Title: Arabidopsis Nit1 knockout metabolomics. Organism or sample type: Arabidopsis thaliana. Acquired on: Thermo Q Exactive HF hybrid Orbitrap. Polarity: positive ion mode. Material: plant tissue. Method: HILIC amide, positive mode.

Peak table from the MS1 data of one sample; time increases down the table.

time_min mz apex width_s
0.95 191.1433 9.7e5 3
0.95 195.1020 8.7e5 2
0.95 408.3091 8.3e5 2
0.95 211.1333 7.3e5 4
0.95 173.1328 6.9e5 2
0.95 183.9934 6.9e5 2
0.95 95.0493 6.7e5 2
0.95 240.1033 6.2e5 2
0.96 158.1542 4.8e6 2
0.96 220.0972 4.3e6 2
0.96 192.1386 2.9e6 2
0.96 247.2272 2.9e6 2
0.96 160.0760 2.6e6 3
0.96 264.2538 1.9e6 2
0.96 221.1322 1.4e6 2
0.96 202.1441 9.4e5 2
0.96 316.1451 7.6e5 2
0.96 167.1070 7.3e5 4
0.96 153.0912 6.8e5 4
0.96 236.0922 6.4e5 2
0.97 176.0709 3.6e6 2
0.97 354.3373 2.0e6 2
0.97 239.1283 1.4e6 2
0.97 288.2538 8.5e5 2
0.97 450.2341 8.3e5 2
0.97 163.0756 8.1e5 2
0.97 308.2801 7.0e5 2
0.97 242.1391 6.6e5 2
0.97 305.2116 5.8e5 2
0.98 332.2801 4.6e6 2
0.98 170.1178 2.8e6 13
0.98 191.1797 2.1e6 2
0.98 217.1074 1.8e6 2
0.98 216.1598 1.1e6 3
0.98 135.1170 8.5e5 2
0.98 172.1335 8.0e5 3
0.98 256.1548 7.2e5 3
0.98 306.1916 6.2e5 2
0.98 205.0976 3.5e6 2
0.98 376.3065 1.7e6 2
0.98 179.0640 1.1e6 2
0.98 345.1177 9.5e5 2
0.98 183.0784 8.5e5 2
0.98 234.1340 8.4e5 4
0.98 169.0862 6.0e5 2
0.99 179.0852 1.2e6 2
0.99 130.0653 1.2e6 9
0.99 375.1283 9.0e5 2
1.00 191.0819 1.3e6 2
1.00 153.1276 1.2e6 2
1.00 422.3749 9.4e5 2
1.00 200.2012 7.0e5 2
1.00 200.1648 6.4e5 4
1.01 256.2276 2.4e6 2
1.01 225.9784 1.8e6 3
1.01 201.0662 1.5e6 2
1.01 319.1558 8.4e5 2
1.01 197.1176 8.1e5 5
1.01 285.2542 7.2e5 2
1.01 227.9766 7.1e5 3
1.02 116.0531 2.0e6 2
1.02 258.1341 1.6e6 2
1.02 224.1860 1.5e6 3
1.02 257.2228 1.3e6 2
1.02 164.0565 9.9e5 2
1.02 289.2531 8.4e5 3
1.02 124.0872 8.3e5 26
1.02 131.1069 6.9e5 2
1.02 180.1597 4.0e6 2
1.02 183.0656 1.8e6 2
1.02 201.0485 1.6e6 2
1.02 242.2118 1.0e6 2
1.02 89.0599 9.9e5 4
1.02 244.1912 9.9e5 2
1.02 172.1698 8.9e5 2
1.02 225.1965 7.8e5 3
1.02 600.4181 7.8e5 3
1.02 149.0600 5.7e5 2
1.03 266.1522 2.6e6 2
1.03 250.1782 2.4e6 2
1.03 211.1697 2.3e6 2
1.03 107.0705 1.8e6 4
1.03 193.1591 1.7e6 2
1.03 273.2541 1.3e6 2
1.03 175.1485 8.7e5 2
1.03 109.1014 7.9e5 3
1.03 211.9628 6.2e5 2
1.03 432.2387 5.7e5 2
1.04 95.0857 1.1e6 5
1.04 273.1237 8.6e5 2
1.04 396.1559 6.1e5 2
1.05 256.1547 5.4e6 2
1.05 223.0605 5.2e6 2
1.05 187.1155 4.8e6 2
1.05 277.0841 8.2e5 2
1.05 197.1541 7.3e5 2
1.05 73.0650 5.8e5 4
1.05 363.1600 3.2e6 2
1.05 221.0748 2.9e6 2
1.05 166.1441 2.9e6 2
